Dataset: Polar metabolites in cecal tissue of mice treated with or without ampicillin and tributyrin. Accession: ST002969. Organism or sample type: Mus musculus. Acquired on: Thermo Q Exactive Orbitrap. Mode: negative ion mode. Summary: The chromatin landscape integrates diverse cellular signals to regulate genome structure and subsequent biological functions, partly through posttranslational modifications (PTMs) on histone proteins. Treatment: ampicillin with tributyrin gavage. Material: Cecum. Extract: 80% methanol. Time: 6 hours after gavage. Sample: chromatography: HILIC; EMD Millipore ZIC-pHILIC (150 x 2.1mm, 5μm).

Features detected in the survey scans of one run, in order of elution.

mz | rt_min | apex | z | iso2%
784.151 | 13.11 | 3.0e5 | 1 | 9
797.320 | 13.11 | 4.9e4 | 1 | 7
90.045 | 13.13 | 1.2e5 | - | -
518.235 | 13.14 | 7.8e4 | 1 | 4
125.018 | 13.16 | 2.4e5 | 1 | -
131.059 | 13.16 | 1.4e5 | - | -
107.036 | 13.16 | 9.7e4 | - | -
88.014 | 13.16 | 5.5e4 | - | -
98.007 | 13.16 | 5.5e4 | - | -
175.061 | 13.16 | 4.4e4 | - | -
649.305 | 13.17 | 1.7e5 | 1 | 6
780.374 | 13.17 | 6.6e4 | 1 | 8
130.051 | 13.20 | 3.7e5 | 1 | -
112.052 | 13.20 | 3.5e5 | - | -
117.019 | 13.20 | 1.5e5 | - | -
139.984 | 13.20 | 1.3e5 | - | -
228.081 | 13.20 | 1.0e5 | - | -
89.038 | 13.20 | 9.2e4 | - | -
169.008 | 13.20 | 4.4e4 | - | -
379.069 | 13.20 | 4.1e4 | - | -
97.028 | 13.20 | 4.1e4 | - | -
92.026 | 13.20 | 3.9e4 | - | -
540.217 | 13.20 | 6.0e4 | 1 | -
366.109 | 13.23 | 1.1e5 | - | -
261.132 | 13.23 | 1.0e5 | - | -
299.087 | 13.23 | 7.4e4 | - | -
88.068 | 13.23 | 5.4e4 | - | -
160.062 | 13.23 | 4.9e4 | - | -
311.098 | 13.23 | 4.2e4 | - | -
172.993 | 13.23 | 4.1e4 | - | -
654.341 | 13.23 | 1.0e5 | 1 | 5
785.411 | 13.23 | 7.2e4 | 1 | 6
523.271 | 13.23 | 5.6e4 | 1 | -
440.178 | 13.23 | 3.9e4 | 1 | -
283.114 | 13.26 | 2.5e5 | 1 | -
323.079 | 13.26 | 1.8e5 | 1 | -
283.030 | 13.26 | 7.6e4 | - | -
322.082 | 13.26 | 6.1e4 | - | -
442.168 | 13.26 | 4.2e4 | - | -
236.078 | 13.29 | 2.4e5 | - | -
